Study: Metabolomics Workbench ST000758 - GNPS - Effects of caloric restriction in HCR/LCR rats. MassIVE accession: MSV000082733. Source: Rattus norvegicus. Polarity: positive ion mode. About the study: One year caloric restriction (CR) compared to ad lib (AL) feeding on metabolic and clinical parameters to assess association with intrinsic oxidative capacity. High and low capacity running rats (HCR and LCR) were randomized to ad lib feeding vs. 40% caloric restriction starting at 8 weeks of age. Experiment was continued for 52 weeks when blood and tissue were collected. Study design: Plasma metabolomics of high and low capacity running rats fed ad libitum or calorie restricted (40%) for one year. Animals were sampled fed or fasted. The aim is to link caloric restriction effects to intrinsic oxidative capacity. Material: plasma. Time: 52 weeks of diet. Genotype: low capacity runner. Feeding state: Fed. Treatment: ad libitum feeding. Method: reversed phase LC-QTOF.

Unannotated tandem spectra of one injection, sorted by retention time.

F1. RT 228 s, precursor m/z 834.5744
productMz = [576.268, 632.333, 660.397, 688.395, 761.481, 817.548, 834.576]
abundance = [89, 81, 53, 54, 142, 999, 447]

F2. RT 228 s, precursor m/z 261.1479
productMz = [54.988, 71.963, 98.976, 99.982, 116.987, 158.996, 159.036, 160.000, 161.074, 163.078, 177.010, 201.068, 205.123, 220.052]
abundance = [53, 76, 999, 310, 97, 350, 68, 272, 45, 46, 71, 165, 103, 53]

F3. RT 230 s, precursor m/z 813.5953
productMz = [184.074, 185.073, 413.268, 630.497, 754.461, 795.533, 795.576]
abundance = [206, 66, 999, 41, 49, 235, 59]

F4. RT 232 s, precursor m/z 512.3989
productMz = [89.060, 105.073, 122.077, 133.065, 133.087, 155.073, 163.152, 177.091, 323.334, 327.194, 333.320, 335.334, 363.329, 371.354, 379.354, 389.342, 407.351, 421.366, 425.295, 431.347, 449.353, 467.369, 467.393, 477.356, 477.380, 477.442, 482.254, 495.346, 495.369, 512.403]
abundance = [21, 23, 25, 58, 52, 27, 17, 411, 20, 152, 34, 29, 58, 17, 28, 44, 29, 143, 19, 28, 52, 41, 21, 91, 95, 31, 20, 25, 158, 999]

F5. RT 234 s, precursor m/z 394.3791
productMz = [59.063, 89.062, 133.085, 149.024, 150.026, 151.027, 152.030, 168.037, 169.040, 195.122, 281.166, 359.262, 377.326, 394.381]
abundance = [999, 63, 74, 285, 288, 368, 166, 61, 88, 307, 54, 52, 219, 720]

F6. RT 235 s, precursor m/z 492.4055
productMz = [102.128, 251.047, 307.109, 363.171, 419.235, 475.292, 492.401]
abundance = [999, 80, 135, 251, 253, 474, 596]

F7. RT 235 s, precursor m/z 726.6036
productMz = [113.134, 149.024, 167.032, 279.162, 336.215, 383.327, 391.284, 397.294, 398.300, 726.595]
abundance = [42, 443, 128, 141, 43, 41, 999, 97, 72, 152]

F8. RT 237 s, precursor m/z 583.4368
productMz = [215.052, 243.209, 369.349, 523.350, 583.441]
abundance = [50, 53, 999, 233, 898]

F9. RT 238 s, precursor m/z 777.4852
productMz = [163.112, 179.108, 184.072, 217.154, 219.174, 260.162, 346.168, 369.360, 387.176, 468.209, 486.227, 524.274, 592.252, 630.317, 648.325, 662.541, 675.411, 686.366, 686.393, 704.396, 717.408, 717.470, 742.428, 759.512, 759.555, 777.490]
abundance = [53, 77, 72, 35, 412, 18, 17, 39, 29, 18, 30, 220, 44, 24, 270, 40, 17, 59, 23, 129, 30, 64, 18, 21, 299, 999]

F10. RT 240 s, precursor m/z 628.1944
productMz = [207.031, 223.064, 267.001, 281.049, 285.007, 297.075, 341.018, 355.069, 369.366, 371.103, 429.087, 445.120, 593.157, 611.160, 611.335, 628.196]
abundance = [82, 186, 159, 175, 68, 64, 184, 797, 50, 999, 144, 303, 59, 42, 45, 517]

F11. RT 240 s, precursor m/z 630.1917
productMz = [73.047, 208.034, 223.062, 224.063, 225.062, 266.997, 267.011, 268.002, 268.973, 281.054, 283.049, 287.009, 298.082, 299.063, 299.077, 341.017, 343.017, 355.071, 356.054, 356.069, 357.069, 369.349, 369.365, 371.098, 371.114, 372.105, 373.102, 431.076, 431.101, 445.151, 446.125, 447.117, 595.158, 613.164, 613.182, 630.193]
abundance = [59, 40, 330, 55, 180, 30, 30, 45, 46, 91, 184, 141, 56, 48, 72, 137, 231, 519, 105, 242, 747, 234, 142, 406, 98, 286, 738, 58, 77, 78, 137, 254, 90, 69, 103, 999]

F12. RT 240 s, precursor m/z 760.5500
productMz = [184.073, 742.536, 760.545]
abundance = [213, 999, 571]

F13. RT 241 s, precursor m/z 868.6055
productMz = [184.073, 742.500, 832.584, 850.593, 868.602]
abundance = [173, 49, 537, 678, 999]

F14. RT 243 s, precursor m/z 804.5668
productMz = [184.073, 413.266, 414.270, 414.342, 621.503, 786.561, 786.594, 804.568]
abundance = [79, 272, 296, 16, 18, 38, 12, 999]

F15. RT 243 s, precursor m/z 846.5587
productMz = [184.073, 828.553, 846.560]
abundance = [163, 740, 999]

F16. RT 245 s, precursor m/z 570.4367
productMz = [133.064, 177.090, 371.208, 383.329, 552.415, 570.437]
abundance = [44, 567, 129, 72, 23, 999]

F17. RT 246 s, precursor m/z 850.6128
productMz = [184.074, 667.495, 791.468, 814.565, 832.583]
abundance = [303, 70, 51, 186, 999]

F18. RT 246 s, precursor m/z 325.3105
productMz = [55.058, 180.173, 198.187, 204.960, 208.176, 222.797, 222.903, 226.171, 226.186, 227.180, 272.253, 307.183, 308.259]
abundance = [126, 85, 179, 182, 999, 189, 190, 127, 255, 383, 140, 297, 520]

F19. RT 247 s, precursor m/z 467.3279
productMz = [125.132, 175.015, 215.031, 231.077, 233.006, 355.205, 407.337, 411.264, 426.359, 449.370]
abundance = [55, 426, 120, 211, 50, 660, 99, 999, 67, 104]

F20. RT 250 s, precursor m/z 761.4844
productMz = [179.107, 219.175, 688.396, 744.457, 761.486]
abundance = [44, 882, 41, 110, 999]

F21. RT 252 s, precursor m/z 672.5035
productMz = [133.063, 147.116, 149.133, 177.091, 184.075, 233.225, 257.219, 369.353, 459.256, 559.058, 637.484, 654.470, 655.328, 655.388, 655.497, 672.503]
abundance = [27, 12, 14, 245, 19, 24, 11, 198, 49, 15, 12, 29, 10, 33, 36, 999]

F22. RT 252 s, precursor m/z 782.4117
productMz = [184.074, 367.332, 369.347, 383.329, 384.340, 571.391, 573.483, 623.514, 711.504, 719.326, 723.484, 729.502, 747.512, 747.560, 764.506, 764.520, 764.555, 765.426, 765.503, 780.022, 782.415]
abundance = [142, 17, 31, 51, 8, 6, 6, 8, 12, 7, 9, 9, 14, 23, 7, 16, 85, 33, 15, 9, 999]

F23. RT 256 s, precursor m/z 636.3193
productMz = [589.281, 619.292, 636.318]
abundance = [87, 999, 106]

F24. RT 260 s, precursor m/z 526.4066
productMz = [89.060, 133.066, 133.088, 177.091, 327.176, 327.201, 491.347, 491.388, 491.441, 509.415]
abundance = [55, 220, 63, 999, 304, 284, 45, 84, 52, 62]

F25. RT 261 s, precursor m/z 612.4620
productMz = [159.080, 215.144, 231.082, 253.119, 355.076, 369.360, 383.329, 534.395, 539.246, 595.318, 595.407, 612.462]
abundance = [106, 83, 49, 50, 47, 97, 239, 85, 63, 999, 46, 871]

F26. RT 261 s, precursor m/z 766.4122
productMz = [102.129, 184.072, 330.214, 339.284, 367.331, 369.358, 375.332, 380.167, 383.335, 384.335, 397.315, 413.267, 465.358, 644.399, 653.321, 695.505, 695.535, 706.526, 708.482, 713.506, 713.552, 731.484, 731.518, 731.547, 748.521, 749.480, 749.521, 764.153, 766.416]
abundance = [31, 96, 55, 37, 309, 90, 59, 79, 654, 151, 141, 61, 65, 51, 154, 80, 80, 107, 107, 224, 54, 82, 459, 82, 386, 55, 404, 56, 999]

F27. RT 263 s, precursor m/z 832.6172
productMz = [184.074, 756.553, 774.562, 814.562]
abundance = [163, 999, 644, 55]

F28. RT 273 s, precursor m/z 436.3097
productMz = [149.024, 374.274, 376.287, 392.289, 394.300, 419.325, 436.310]
abundance = [24, 60, 455, 31, 241, 19, 999]

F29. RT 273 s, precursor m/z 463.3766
productMz = [147.070, 177.092, 179.000, 342.021, 399.368, 403.371, 427.354, 428.254, 445.368, 446.105, 446.125, 446.158, 446.268]
abundance = [63, 78, 70, 241, 52, 78, 81, 999, 499, 165, 179, 55, 138]

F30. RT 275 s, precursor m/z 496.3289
productMz = [376.290, 394.300, 436.310, 454.322]
abundance = [357, 165, 999, 55]

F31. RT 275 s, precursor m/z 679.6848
productMz = [59.062, 184.071, 250.172, 251.086, 305.311, 322.316, 323.325, 325.318, 338.340, 338.350, 339.348, 340.351, 341.089, 341.354, 342.099, 342.350, 376.288, 450.234, 510.752, 662.488, 679.690]
abundance = [534, 53, 61, 62, 113, 179, 303, 93, 231, 48, 479, 999, 287, 710, 354, 46, 75, 110, 88, 67, 456]

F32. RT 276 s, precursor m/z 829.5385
productMz = [184.073, 185.080, 401.199, 646.510, 770.508, 779.547, 793.591, 793.622, 811.522, 811.600, 812.638]
abundance = [283, 62, 67, 58, 55, 56, 265, 122, 43, 999, 41]

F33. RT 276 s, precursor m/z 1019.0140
productMz = [343.349, 344.351, 681.684, 1019.019]
abundance = [41, 999, 912, 188]

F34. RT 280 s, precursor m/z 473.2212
productMz = [147.021, 147.117, 165.031, 229.004, 305.035, 361.097, 361.194, 417.160, 417.256, 473.222]
abundance = [126, 45, 48, 48, 52, 101, 86, 999, 46, 495]

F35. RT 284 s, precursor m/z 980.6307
productMz = [621.311, 622.310, 638.340, 643.291, 950.436, 950.933, 951.452, 980.624]
abundance = [222, 46, 82, 999, 484, 178, 45, 658]

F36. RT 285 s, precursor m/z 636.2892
productMz = [184.077, 383.327, 509.181, 565.245, 619.292, 621.306, 622.321]
abundance = [57, 331, 761, 201, 315, 999, 789]

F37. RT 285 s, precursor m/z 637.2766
productMz = [335.172, 335.182, 337.010, 453.129, 509.188, 565.246, 581.253, 620.312, 621.311, 622.315]
abundance = [46, 57, 43, 54, 248, 237, 61, 63, 999, 76]

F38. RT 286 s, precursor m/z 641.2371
productMz = [511.191, 512.195, 567.253, 568.256, 623.317, 624.319]
abundance = [117, 165, 63, 166, 87, 999]

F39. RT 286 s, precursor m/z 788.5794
productMz = [184.073, 770.569, 788.578]
abundance = [234, 999, 507]

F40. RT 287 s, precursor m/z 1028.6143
productMz = [509.185, 565.247, 621.311, 638.337, 1028.610]
abundance = [40, 79, 999, 388, 118]
